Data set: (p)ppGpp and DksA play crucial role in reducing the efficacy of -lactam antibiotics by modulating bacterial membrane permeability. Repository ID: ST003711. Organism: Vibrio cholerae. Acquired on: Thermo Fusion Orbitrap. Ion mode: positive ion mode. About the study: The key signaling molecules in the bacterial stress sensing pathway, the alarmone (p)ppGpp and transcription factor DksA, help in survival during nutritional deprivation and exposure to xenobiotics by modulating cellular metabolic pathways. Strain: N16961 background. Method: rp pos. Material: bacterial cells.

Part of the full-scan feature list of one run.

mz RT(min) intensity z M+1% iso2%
229.1799 8.35 6.0e3 - - -
171.1492 8.38 4.6e4 - - -
141.0910 8.38 1.9e4 - - -
209.1173 8.38 1.8e4 - - -
652.8735 8.38 1.6e4 - - -
221.0784 8.38 1.1e4 - - -
181.0711 8.38 1.1e4 - - -
244.2272 8.38 1.0e4 - - -
631.3624 8.38 9.5e3 - - -
142.0350 8.38 6.4e3 - - -
227.1253 8.41 2.7e4 - - -
195.0992 8.41 2.6e4 - - -
136.0216 8.41 2.1e4 - - -
166.0355 8.41 1.3e4 - - -
163.0606 8.41 1.1e4 - - -
282.2792 8.41 1.1e4 - - -
231.0992 8.41 1.1e4 - - -
655.8534 8.41 6.5e3 - - -
128.1071 8.41 5.7e3 - - -
235.0941 8.44 6.2e3 - - -
271.2633 8.44 5.5e3 - - -
449.3605 8.44 5.5e3 - - -
93.0700 8.44 5.4e3 - - -
259.2057 8.44 4.6e3 - - -
229.1413 8.47 1.4e4 - - -
185.0806 8.47 9.1e3 - - -
116.0530 8.47 8.2e3 - - -
151.0052 8.47 7.4e3 - - -
187.0965 8.47 6.3e3 - - -
207.1378 8.47 6.0e3 - - -
131.0703 8.47 5.4e3 - - -
153.0066 8.47 5.1e3 - - -
234.1781 8.50 2.0e4 - - -
202.0331 8.50 1.7e4 - - -
241.1046 8.50 1.5e4 - - -
221.1169 8.50 8.7e3 - - -
283.1516 8.50 8.5e3 - - -
138.0550 8.50 8.0e3 - - -
198.0373 8.50 5.2e3 - - -
199.1805 8.53 1.8e4 - - -
317.1360 8.53 1.5e4 - - -
249.1488 8.53 1.5e4 - - -
243.0992 8.53 9.1e3 - - -
247.2268 8.53 8.3e3 - - -
144.9482 8.53 6.7e3 - - -
227.1642 8.53 6.0e3 - - -
180.0512 8.56 3.2e4 - - -
405.2461 8.56 3.0e4 - - -
113.1074 8.56 2.0e4 - - -
471.1265 8.56 1.8e4 - - -
383.2641 8.56 1.5e4 - - -
103.9782 8.56 1.4e4 - - -
117.9894 8.56 1.0e4 - - -
285.1310 8.56 8.9e3 - - -
144.1020 8.56 5.3e3 - - -
235.0968 8.59 1.7e4 - - -
303.1204 8.62 2.8e4 - - -
191.1043 8.62 2.6e4 - - -
175.0752 8.62 2.2e4 - - -
442.3011 8.62 1.1e4 - - -
291.1202 8.62 9.5e3 - - -
205.1223 8.62 7.8e3 - - -
195.1016 8.62 7.4e3 - - -
317.1411 8.65 4.3e4 1 19 -
285.1911 8.65 1.8e4 - - -
185.0807 8.65 1.1e4 - - -
225.1484 8.65 9.3e3 - - -
192.0084 8.65 7.0e3 - - -
146.0812 8.65 5.4e3 - - -
217.1199 8.68 2.8e4 - - -
282.2216 8.68 1.8e4 - - -
284.2948 8.68 1.6e4 - - -
131.9614 8.68 1.3e4 - - -
237.1124 8.68 9.8e3 - - -
167.0228 8.68 7.5e3 - - -
117.1023 8.68 7.1e3 - - -
253.2527 8.68 6.8e3 - - -
150.0155 8.68 6.3e3 - - -
176.9845 8.68 5.6e3 - - -
306.2429 8.68 5.5e3 - - -
236.1857 8.70 4.6e4 - - -
101.0962 8.70 4.5e4 - - -
403.1940 8.70 2.5e4 - - -
759.1834 8.70 1.9e4 - - -
123.0034 8.70 1.7e4 - - -
123.0805 8.70 1.6e4 - - -
140.9525 8.70 1.6e4 - - -
315.1340 8.70 1.5e4 - - -
255.1227 8.70 1.1e4 - - -
305.2688 8.70 1.1e4 - - -
333.3000 8.70 1.1e4 - - -
88.9911 8.70 1.0e4 - - -
468.1019 8.70 8.5e3 - - -
88.9686 8.70 8.2e3 - - -
464.1437 8.70 7.1e3 - - -
129.0542 8.70 6.9e3 - - -
143.9590 8.70 6.6e3 - - -
251.1643 8.73 1.7e4 - - -
331.2091 8.73 1.5e4 - - -
309.2272 8.73 1.2e4 - - -
225.2213 8.73 1.2e4 - - -
177.0071 8.73 1.0e4 - - -
229.1799 8.73 7.1e3 - - -
103.0063 8.73 6.7e3 - - -
225.1098 8.76 3.8e4 - - -
292.2847 8.76 2.2e4 - - -
141.0909 8.76 1.4e4 - - -
221.1172 8.76 1.3e4 - - -
109.0649 8.76 1.1e4 - - -
231.1591 8.76 1.0e4 - - -
185.0804 8.76 8.0e3 - - -
70.9806 8.76 7.2e3 - - -
82.9450 8.76 6.7e3 - - -
207.1591 8.79 2.2e4 - - -
335.1102 8.79 1.7e4 - - -
442.3011 8.79 1.1e4 - - -
295.1152 8.79 7.9e3 - - -
175.1118 8.79 7.4e3 - - -
207.1017 8.79 7.3e3 - - -
140.9401 8.79 6.0e3 - - -
239.1279 8.82 3.6e4 - - -
183.1373 8.82 2.9e4 - - -
151.0754 8.82 2.9e4 - - -
205.1202 8.82 2.3e4 - - -
286.1649 8.82 2.1e4 - - -
154.9557 8.82 1.8e4 - - -
120.0198 8.82 1.4e4 - - -
277.2650 8.82 1.1e4 - - -
426.2617 8.82 7.6e3 - - -
205.9877 8.85 3.2e4 - - -
291.1201 8.85 2.2e4 - - -
125.9863 8.85 2.0e4 - - -
107.9669 8.85 1.5e4 - - -
273.2425 8.85 1.3e4 - - -
207.1378 8.85 1.1e4 - - -
122.9295 8.85 1.1e4 - - -
156.9528 8.85 7.3e3 - - -
183.0992 8.88 4.9e4 - - -
197.1172 8.88 4.9e4 - - -
288.2533 8.88 4.8e4 - - -
155.1067 8.88 3.8e4 - - -
294.1701 8.88 3.5e4 - - -
177.0910 8.88 3.4e4 - - -
214.0896 8.88 3.0e4 - - -
130.9630 8.88 2.2e4 - - -
181.1223 8.88 2.0e4 - - -
263.1252 8.88 1.8e4 - - -
197.1148 8.88 1.6e4 - - -
177.0886 8.88 1.5e4 - - -
263.0890 8.88 1.3e4 - - -
172.9787 8.88 8.2e3 - - -
138.0550 8.88 6.1e3 - - -
293.1357 8.91 4.2e4 - - -
157.0836 8.91 3.6e4 - - -
140.0319 8.91 1.5e4 - - -
225.1483 8.91 1.2e4 - - -
265.1440 8.91 1.2e4 - - -
463.2880 8.91 1.0e4 - - -
229.1433 8.91 1.0e4 - - -
429.0888 8.91 7.8e3 - - -
401.1595 8.94 3.6e4 - - -
207.0992 8.94 3.6e4 - - -
214.1802 8.94 3.3e4 - - -
87.0442 8.94 3.3e4 - - -
228.2322 8.94 1.6e4 - - -
250.2013 8.94 7.5e3 - - -
216.1288 8.94 7.1e3 - - -
274.1649 8.94 6.9e3 - - -
441.1521 8.97 4.2e4 - - -
278.2690 8.97 2.7e4 - - -
80.9480 8.97 2.3e4 - - -
104.9635 8.97 2.3e4 - - -
185.1172 8.97 2.2e4 - - -
277.1046 8.97 2.0e4 - - -
144.1384 8.97 1.9e4 - - -
253.1436 8.97 1.7e4 - - -
257.0784 8.97 1.5e4 - - -
283.1179 8.97 1.4e4 - - -
151.0452 8.97 1.3e4 - - -
212.0530 8.97 8.8e3 - - -
289.1046 8.97 8.8e3 - - -
173.0791 8.97 7.7e3 - - -
419.1701 9.00 2.9e4 - - -
275.1252 9.00 1.8e4 - - -
249.1122 9.00 1.4e4 - - -
165.0910 9.00 1.4e4 - - -
120.9809 9.00 1.3e4 - - -
183.1015 9.00 1.0e4 - - -
241.2049 9.00 8.8e3 - - -
259.2268 9.00 7.6e3 - - -
203.1067 9.03 4.8e4 - - -
189.0886 9.03 2.0e4 - - -
109.0761 9.03 1.1e4 - - -
81.0530 9.03 7.2e3 - - -
287.1255 9.03 6.9e3 - - -
184.0581 9.06 3.1e4 - - -
223.0964 9.06 2.1e4 - - -
307.1157 9.06 2.1e4 - - -
231.1018 9.06 1.8e4 - - -
335.2541 9.06 1.3e4 - - -
